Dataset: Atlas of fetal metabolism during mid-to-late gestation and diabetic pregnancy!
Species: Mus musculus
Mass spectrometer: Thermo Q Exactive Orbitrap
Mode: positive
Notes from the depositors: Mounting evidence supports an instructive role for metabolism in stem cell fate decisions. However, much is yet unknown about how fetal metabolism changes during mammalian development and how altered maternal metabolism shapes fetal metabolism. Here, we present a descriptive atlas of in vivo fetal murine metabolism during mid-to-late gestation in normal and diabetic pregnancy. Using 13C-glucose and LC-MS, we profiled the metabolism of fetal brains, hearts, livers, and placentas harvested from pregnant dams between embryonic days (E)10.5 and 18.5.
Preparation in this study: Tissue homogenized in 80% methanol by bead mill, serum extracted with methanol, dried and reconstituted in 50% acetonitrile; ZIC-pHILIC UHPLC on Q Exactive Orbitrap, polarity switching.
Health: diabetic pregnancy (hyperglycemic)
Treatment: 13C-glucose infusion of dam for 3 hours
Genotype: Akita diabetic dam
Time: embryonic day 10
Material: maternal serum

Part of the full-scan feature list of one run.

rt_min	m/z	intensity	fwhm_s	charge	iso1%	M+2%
0.19	167.154	2.2e4	30	-	-	-
0.47	137.025	4.8e3	27	-	-	-
0.52	299.257	5.1e3	61	-	-	-
0.52	327.077	4.8e3	30	-	-	-
0.52	158.173	4.5e3	27	-	-	-
0.52	281.266	4.3e3	34	-	-	-
0.58	113.096	4.5e3	51	-	-	-
0.64	212.174	4.5e4	24	-	-	-
0.64	76.040	4.5e3	31	-	-	-
0.69	157.170	5.2e4	54	-	-	-
0.69	244.226	6.3e3	54	-	-	-
0.69	118.120	5.7e3	51	-	-	-
0.69	251.200	5.4e3	30	-	-	-
0.69	215.157	4.8e3	44	-	-	-
0.69	234.064	4.5e3	37	-	-	-
0.69	229.126	4.4e3	51	-	-	-
0.69	141.065	3.9e3	44	-	-	-
0.75	212.010	3.6e4	34	-	-	-
0.75	171.120	7.4e3	24	-	-	-
0.75	91.054	6.4e3	47	-	-	-
0.75	209.059	5.4e3	14	-	-	-
0.75	125.096	4.4e3	31	-	-	-
0.81	209.153	4.8e3	61	-	-	-
0.81	371.314	4.4e3	44	-	-	-
0.86	119.085	4.1e3	17	-	-	-
0.92	212.058	4.6e4	27	-	-	-
0.97	212.178	4.9e4	24	-	-	-
0.97	212.103	3.5e4	72	-	-	-
0.97	212.053	1.7e4	48	-	-	-
0.97	212.138	1.5e4	64	-	-	-
0.97	171.172	9.8e3	31	-	-	-
0.97	104.099	6.9e3	54	-	-	-
0.97	186.106	6.0e3	27	-	-	-
0.97	204.086	4.8e3	41	-	-	-
1.03	243.137	6.7e3	37	-	-	-
1.03	232.190	4.8e3	55	-	-	-
1.03	380.335	4.4e3	27	-	-	-
1.03	177.085	4.4e3	20	-	-	-
1.09	190.097	5.3e3	17	-	-	-
1.09	155.117	4.9e3	48	-	-	-
